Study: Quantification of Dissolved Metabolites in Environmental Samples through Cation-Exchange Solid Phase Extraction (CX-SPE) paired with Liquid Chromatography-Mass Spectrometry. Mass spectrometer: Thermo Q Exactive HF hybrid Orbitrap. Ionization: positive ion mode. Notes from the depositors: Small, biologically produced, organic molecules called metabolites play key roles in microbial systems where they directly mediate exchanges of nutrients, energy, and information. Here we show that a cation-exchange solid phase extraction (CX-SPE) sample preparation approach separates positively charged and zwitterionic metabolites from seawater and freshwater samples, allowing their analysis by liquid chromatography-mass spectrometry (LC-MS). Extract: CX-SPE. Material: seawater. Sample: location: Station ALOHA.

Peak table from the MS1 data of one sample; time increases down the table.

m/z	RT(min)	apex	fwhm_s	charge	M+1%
121.076	1.28	2.3e4	14	-	-
256.264	1.28	2.0e4	6	-	-
100.051	1.28	1.9e4	8	-	-
94.053	1.28	1.8e4	8	-	-
158.081	1.28	1.7e4	7	-	-
446.168	1.29	9.3e4	64	-	-
413.988	1.29	7.5e4	73	-	-
292.015	1.29	4.2e4	77	-	-
445.667	1.29	2.6e4	29	-	-
130.123	1.31	5.2e4	34	-	-
370.963	1.31	5.0e4	81	-	-
505.221	1.31	4.3e4	26	-	-
410.183	1.31	2.3e4	32	-	-
110.080	1.31	2.3e4	22	-	-
301.202	1.31	1.7e4	7	-	-
162.009	1.33	9.7e4	84	-	-
252.049	1.33	3.0e4	61	-	-
126.078	1.33	3.0e4	10	-	-
208.170	1.33	2.1e4	40	-	-
209.013	1.33	2.1e4	17	-	-
141.102	1.33	2.1e4	32	-	-
138.969	1.33	2.1e4	15	-	-
392.192	1.33	1.9e4	20	-	-
468.185	1.34	8.9e4	10	1	33
453.148	1.34	8.4e4	8	1	29
405.054	1.34	6.8e4	313	-	-
302.244	1.34	4.4e4	78	-	-
152.082	1.34	4.4e4	21	-	-
224.100	1.34	2.8e4	15	-	-
164.136	1.34	2.2e4	9	-	-
61.062	1.34	2.0e4	9	-	-
681.483	1.36	4.3e4	7	-	-
421.147	1.36	3.7e4	5	-	-
366.211	1.36	2.5e4	56	-	-
198.185	1.36	2.3e4	73	-	-
211.296	1.36	2.0e4	9	-	-
182.190	1.36	1.8e4	5	-	-
610.184	1.37	2.9e4	6	-	-
145.097	1.37	2.2e4	19	-	-
244.264	1.37	2.0e4	52	-	-
708.512	1.39	8.8e4	9	1	54
663.454	1.39	6.6e4	8	1	56
613.246	1.39	3.5e4	77	-	-
482.164	1.39	3.0e4	5	-	-
680.481	1.40	8.5e4	8	-	-
412.122	1.40	5.5e4	8	-	-
536.166	1.40	4.8e4	8	-	-
446.110	1.40	3.8e4	8	-	-
537.166	1.40	2.8e4	6	-	-
421.234	1.40	2.7e4	77	-	-
293.154	1.42	7.4e4	7	-	-
356.132	1.44	1.2e5	10	1	36
311.164	1.44	9.1e4	10	-	-
265.159	1.44	9.1e4	6	-	-
405.116	1.44	7.1e4	8	-	-
369.218	1.44	3.7e4	6	-	-
354.207	1.44	3.3e4	7	-	-
441.156	1.45	1.2e5	9	-	-
295.133	1.45	1.0e5	11	-	-
393.116	1.45	9.8e4	9	-	-
326.085	1.45	9.5e4	8	-	-
460.270	1.45	8.8e4	15	-	-
376.212	1.45	5.6e4	12	-	-
370.202	1.45	5.3e4	8	-	-
311.186	1.45	4.9e4	5	-	-
350.082	1.45	4.4e4	8	-	-
345.170	1.45	4.1e4	6	-	-
340.191	1.45	3.4e4	10	-	-
332.132	1.45	2.7e4	7	-	-
293.175	1.45	2.6e4	7	-	-
432.238	1.47	9.7e4	16	-	-
306.117	1.47	8.5e4	7	-	-
342.116	1.47	8.1e4	9	-	-
348.217	1.47	7.6e4	18	-	-
385.177	1.47	6.4e4	7	-	-
393.286	1.47	4.4e4	10	-	-
338.142	1.47	3.8e4	7	-	-
316.064	1.48	9.6e4	8	-	-
329.138	1.48	5.4e4	12	-	-
301.180	1.48	4.9e4	7	-	-
344.222	1.48	4.0e4	7	-	-
382.201	1.48	3.1e4	17	-	-
341.218	1.50	1.1e5	6	-	-
422.142	1.50	1.0e5	10	-	-
310.144	1.50	8.6e4	9	-	-
297.149	1.50	8.1e4	11	-	-
327.123	1.50	6.6e4	11	-	-
372.181	1.50	6.4e4	10	-	-
338.186	1.50	6.0e4	4	-	-
343.154	1.50	5.3e4	9	-	-
291.170	1.50	4.9e4	5	-	-
373.213	1.50	4.8e4	6	-	-
331.190	1.50	3.9e4	6	-	-
372.217	1.50	3.5e4	7	-	-
315.159	1.51	7.1e4	17	-	-
342.207	1.51	6.8e4	10	-	-
283.165	1.51	6.1e4	10	-	-
362.142	1.51	5.3e4	8	-	-
303.159	1.53	1.2e5	14	-	-
287.164	1.53	1.2e5	11	-	-
342.171	1.53	1.2e5	10	-	-
297.112	1.53	1.1e5	8	-	-
279.102	1.53	1.0e5	8	-	-
332.186	1.53	1.0e5	21	-	-
415.211	1.53	9.9e4	17	-	-
273.112	1.53	9.3e4	18	-	-
344.186	1.53	9.2e4	17	-	-
314.139	1.53	7.3e4	7	-	-
309.113	1.53	7.3e4	9	-	-
245.154	1.53	7.2e4	12	-	-
317.139	1.53	7.1e4	12	-	-
317.175	1.53	7.1e4	14	-	-
289.180	1.53	6.7e4	12	-	-
340.155	1.53	6.4e4	11	-	-
364.212	1.53	6.1e4	14	-	-
329.175	1.53	6.0e4	12	-	-
331.100	1.53	5.4e4	8	-	-
346.165	1.53	5.3e4	16	-	-
299.164	1.53	5.2e4	10	-	-
334.111	1.53	5.0e4	9	-	-
388.211	1.53	4.9e4	15	-	-
305.138	1.53	4.9e4	12	-	-
304.100	1.53	4.8e4	6	-	-
344.150	1.53	4.7e4	15	-	-
342.080	1.53	4.7e4	6	-	-
375.228	1.53	4.4e4	7	-	-
249.185	1.53	4.0e4	5	-	-
267.196	1.53	3.9e4	6	-	-
313.155	1.54	1.3e5	5	-	-
318.170	1.54	1.3e5	31	-	-
289.144	1.54	1.3e5	13	-	-
243.139	1.54	1.1e5	11	-	-
328.155	1.54	1.0e5	13	-	-
278.212	1.54	1.0e5	14	-	-
301.144	1.54	9.5e4	19	-	-
356.187	1.54	9.3e4	9	-	-
334.201	1.54	9.1e4	13	-	-
362.196	1.54	8.7e4	15	-	-
330.207	1.54	8.4e4	17	-	-
328.211	1.54	8.1e4	13	-	-
302.139	1.54	7.5e4	37	-	-
315.215	1.54	7.4e4	13	-	-
231.139	1.54	7.4e4	9	-	-
277.144	1.54	7.3e4	15	-	-
350.196	1.54	7.1e4	10	-	-
369.184	1.54	7.0e4	8	-	-
293.120	1.54	6.9e4	9	-	-
319.155	1.54	6.8e4	18	-	-
331.154	1.54	6.5e4	12	-	-
336.217	1.54	6.5e4	21	-	-
358.164	1.54	6.4e4	18	-	-
277.155	1.54	6.2e4	34	-	-
272.186	1.54	5.9e4	14	-	-
347.196	1.54	5.9e4	11	-	-
350.233	1.54	5.8e4	10	-	-
253.180	1.54	5.8e4	6	-	-
322.165	1.54	5.5e4	30	-	-
145.076	1.54	5.4e4	32	-	-
398.276	1.54	5.3e4	4	-	-
325.144	1.54	5.2e4	11	-	-
326.140	1.54	5.1e4	10	-	-
303.123	1.54	5.0e4	14	-	-
312.124	1.54	4.7e4	6	-	-
354.171	1.54	4.6e4	9	-	-
195.123	1.54	4.3e4	83	-	-
345.218	1.54	4.3e4	6	-	-
359.197	1.54	4.3e4	11	-	-
297.163	1.56	1.2e5	16	-	-
272.128	1.56	8.4e4	17	-	-
358.201	1.56	6.4e4	18	-	-
296.128	1.56	6.2e4	9	-	-
186.185	1.56	6.0e4	45	-	-
315.123	1.56	5.5e4	14	-	-
327.171	1.56	5.3e4	11	-	-
361.212	1.56	5.2e4	10	-	-
377.244	1.56	4.6e4	9	-	-
273.149	1.57	1.3e5	13	-	-
276.102	1.57	5.7e4	9	-	-
295.097	1.57	4.6e4	6	-	-
416.175	1.59	1.4e5	7	-	-
257.117	1.59	1.3e5	13	-	-
285.149	1.59	1.2e5	14	-	-
263.128	1.59	1.0e5	14	-	-
511.157	1.59	9.2e4	6	-	-
319.191	1.59	8.9e4	11	-	-
287.128	1.59	8.3e4	18	-	-
346.201	1.59	8.1e4	23	-	-
324.238	1.59	8.0e4	11	-	-
405.200	1.59	6.8e4	104	-	-
277.180	1.59	6.8e4	12	-	-
666.156	1.59	6.5e4	6	-	-
284.166	1.59	6.2e4	5	-	-
291.123	1.59	6.0e4	11	-	-
338.197	1.59	5.9e4	13	-	-
348.127	1.59	5.9e4	14	-	-
293.175	1.59	5.6e4	5	-	-
235.170	1.59	5.4e4	9	-	-
311.128	1.59	5.2e4	16	-	-
321.181	1.59	5.0e4	6	-	-
277.107	1.59	4.8e4	7	-	-
425.178	1.59	4.8e4	79	-	-
352.212	1.59	4.7e4	11	-	-
298.166	1.59	4.6e4	6	-	-
375.192	1.59	4.5e4	10	-	-
336.181	1.61	1.3e5	133	-	-
239.128	1.61	1.3e5	7	-	-
308.186	1.61	1.2e5	19	-	-
298.144	1.61	1.2e5	18	-	-
271.133	1.61	1.2e5	15	-	-
292.191	1.61	1.2e5	17	-	-
229.123	1.61	1.1e5	10	-	-
262.144	1.61	1.1e5	35	-	-
306.170	1.61	1.1e5	31	-	-
235.133	1.61	1.0e5	16	-	-
299.128	1.61	1.0e5	14	-	-
322.201	1.61	1.0e5	15	-	-
304.191	1.61	1.0e5	19	-	-
282.113	1.61	9.8e4	6	-	-
247.170	1.61	9.5e4	13	-	-
208.155	1.61	9.4e4	8	-	-
320.186	1.61	9.3e4	24	-	-
249.149	1.61	9.2e4	16	-	-
225.148	1.61	8.9e4	12	-	-
304.154	1.61	8.8e4	24	-	-
306.207	1.61	8.6e4	24	-	-
318.207	1.61	8.2e4	16	-	-
267.102	1.61	8.1e4	32	-	-
263.164	1.61	8.1e4	14	-	-
257.165	1.61	8.1e4	95	-	-
286.144	1.61	7.9e4	25	-	-
239.164	1.61	7.6e4	7	-	-
334.165	1.61	7.5e4	22	-	-
291.159	1.61	7.3e4	21	-	-
221.154	1.61	7.2e4	13	-	-
331.201	1.61	7.0e4	18	-	-
291.207	1.61	7.0e4	12	-	-
348.181	1.61	7.0e4	29	-	-
305.175	1.61	7.0e4	16	-	-
284.186	1.61	6.7e4	21	-	-
273.089	1.61	6.7e4	5	-	-
360.181	1.61	6.3e4	18	-	-
324.217	1.61	6.2e4	22	-	-
344.096	1.61	6.1e4	6	-	-
251.164	1.61	6.0e4	12	-	-
241.123	1.61	5.9e4	10	-	-
267.159	1.61	5.8e4	6	-	-
230.248	1.61	5.8e4	93	-	-
279.159	1.61	5.6e4	18	-	-
259.096	1.61	5.4e4	8	-	-
312.217	1.61	4.9e4	6	-	-
320.222	1.61	4.7e4	11	-	-
278.175	1.62	1.2e5	26	-	-
276.160	1.62	1.1e5	26	-	-
290.175	1.62	1.1e5	20	-	-
191.164	1.62	1.1e5	11	-	-
316.154	1.62	8.4e4	17	-	-
330.170	1.62	8.1e4	27	-	-
237.149	1.62	8.1e4	14	-	-
243.150	1.62	7.9e4	133	-	-
223.133	1.62	7.1e4	8	-	-
256.134	1.62	6.5e4	22	-	-
254.212	1.62	5.9e4	14	-	-
283.147	1.62	5.4e4	8	-	-
284.128	1.62	5.3e4	9	-	-
332.149	1.62	5.1e4	15	-	-
320.150	1.62	4.8e4	12	-	-
265.180	1.62	4.5e4	9	-	-
143.082	1.62	4.0e4	10	-	-
223.112	1.64	9.8e4	8	-	-
195.138	1.64	8.6e4	13	-	-
155.047	1.64	7.6e4	6	-	-
310.202	1.64	7.1e4	28	-	-
172.170	1.64	6.3e4	9	-	-
140.011	1.64	6.1e4	6	-	-
286.202	1.64	4.8e4	9	-	-
109.065	1.64	4.6e4	12	-	-
135.102	1.65	7.3e4	10	-	-
243.101	1.65	7.0e4	26	-	-
217.163	1.65	6.7e4	15	-	-
189.128	1.65	6.6e4	9	-	-
95.050	1.65	4.9e4	10	-	-
261.113	1.67	1.2e5	12	-	-
224.186	1.67	1.1e5	8	-	-
249.169	1.67	7.9e4	10	-	-
142.098	1.67	7.4e4	5	-	-
207.138	1.67	7.3e4	10	-	-
105.034	1.67	6.3e4	17	-	-
363.228	1.67	5.5e4	15	-	-
298.202	1.67	5.3e4	20	-	-
177.149	1.67	4.9e4	4	-	-
235.154	1.67	4.8e4	12	-	-
192.138	1.68	1.4e5	21	-	-
115.076	1.68	1.4e5	9	-	-
288.159	1.68	1.3e5	19	-	-
174.113	1.68	1.2e5	7	-	-
147.102	1.68	1.2e5	6	-	-
262.180	1.68	1.2e5	20	-	-
215.107	1.68	1.1e5	11	-	-
294.170	1.68	1.1e5	19	-	-
257.234	1.68	9.6e4	10	-	-
308.222	1.68	9.2e4	21	-	-
241.086	1.68	9.0e4	7	-	-
211.116	1.68	8.6e4	13	-	-
296.243	1.68	8.2e4	8	-	-
221.118	1.68	7.8e4	17	-	-
230.140	1.68	7.5e4	16	-	-
173.081	1.68	7.0e4	5	-	-
113.060	1.68	6.5e4	15	-	-
274.181	1.68	6.5e4	22	-	-
121.101	1.68	5.7e4	31	-	-
323.206	1.68	5.4e4	5	-	-
252.217	1.68	4.9e4	4	-	-
253.144	1.68	4.7e4	4	-	-
296.222	1.68	4.6e4	14	-	-
232.170	1.70	1.4e5	14	-	-
246.149	1.70	1.3e5	20	-	-
260.165	1.70	1.0e5	23	-	-
209.154	1.70	9.5e4	20	-	-
211.133	1.70	8.6e4	19	-	-
234.134	1.70	8.4e4	7	-	-
209.117	1.70	8.3e4	11	-	-
242.212	1.70	7.7e4	11	-	-
272.165	1.70	6.8e4	14	-	-
183.138	1.70	6.7e4	7	-	-
169.086	1.70	6.5e4	5	-	-
123.081	1.70	6.5e4	51	-	-
252.196	1.70	5.5e4	14	-	-
83.086	1.71	1.3e5	7	-	-
97.065	1.71	1.0e5	17	-	-
207.102	1.71	7.8e4	15	-	-
235.097	1.71	7.2e4	19	-	-
211.097	1.71	5.8e4	7	-	-
125.096	1.71	5.3e4	13	-	-
246.170	1.71	5.1e4	11	-	-
119.086	1.71	4.7e4	34	-	-
149.060	1.73	1.2e5	9	-	-
232.133	1.73	1.1e5	21	-	-
193.122	1.73	6.1e4	16	-	-
179.107	1.73	6.0e4	22	-	-
133.101	1.73	4.7e4	16	-	-
189.091	1.74	1.3e5	18	-	-
244.134	1.74	1.2e5	29	-	-
223.116	1.74	1.2e5	12	-	-
252.160	1.74	1.2e5	30	-	-
254.175	1.74	9.7e4	27	-	-
215.147	1.74	9.6e4	13	-	-
237.169	1.74	9.2e4	11	-	-
382.441	1.74	8.9e4	24	-	-
123.117	1.74	8.0e4	26	-	-
247.097	1.74	7.5e4	19	-	-
296.186	1.74	7.4e4	28	-	-
89.072	1.74	7.4e4	12	-	-
295.133	1.74	7.1e4	7	-	-
290.139	1.74	7.1e4	35	-	-
213.131	1.74	7.0e4	10	-	-
227.164	1.74	6.6e4	12	-	-
195.102	1.74	6.4e4	8	-	-
169.122	1.74	6.1e4	13	-	-
213.160	1.74	5.8e4	27	-	-
285.112	1.74	5.8e4	19	-	-
197.117	1.74	5.6e4	12	-	-
288.123	1.74	5.2e4	14	-	-
520.333	1.74	4.9e4	7	-	-
193.086	1.74	4.8e4	6	-	-
178.086	1.74	4.4e4	7	-	-
204.102	1.76	1.2e5	20	-	-
208.170	1.76	1.0e5	17	-	-
302.244	1.76	9.6e4	8	-	-
240.160	1.76	7.8e4	31	-	-
175.112	1.76	7.8e4	15	-	-
258.149	1.76	7.1e4	19	-	-
145.134	1.76	6.5e4	10	-	-
237.131	1.76	6.5e4	14	-	-
242.118	1.76	6.2e4	12	-	-
201.091	1.76	5.8e4	12	-	-
339.621	1.76	5.5e4	13	-	-
137.096	1.76	4.9e4	29	-	-
229.086	1.76	4.6e4	15	-	-
281.195	1.76	4.5e4	7	-	-
244.170	1.76	4.3e4	6	-	-
320.149	1.76	4.1e4	7	-	-
166.144	1.78	1.3e5	7	-	-
177.091	1.78	1.1e5	17	-	-
131.107	1.78	1.1e5	7	-	-
155.107	1.78	1.0e5	14	-	-
177.128	1.78	9.0e4	16	-	-
197.063	1.78	5.7e4	9	-	-
267.142	1.78	5.5e4	11	-	-
207.084	1.78	5.5e4	8	-	-
230.085	1.78	5.4e4	6	-	-
244.101	1.78	5.1e4	6	-	-
202.123	1.79	1.3e5	13	-	-
183.102	1.79	1.1e5	10	-	-
179.128	1.79	7.0e4	5	-	-
314.139	1.79	6.0e4	11	-	-
109.102	1.81	1.3e5	25	-	-
248.128	1.81	1.2e5	23	-	-
218.154	1.81	9.7e4	14	-	-
477.310	1.81	6.0e4	10	-	-
230.154	1.81	5.1e4	8	-	-
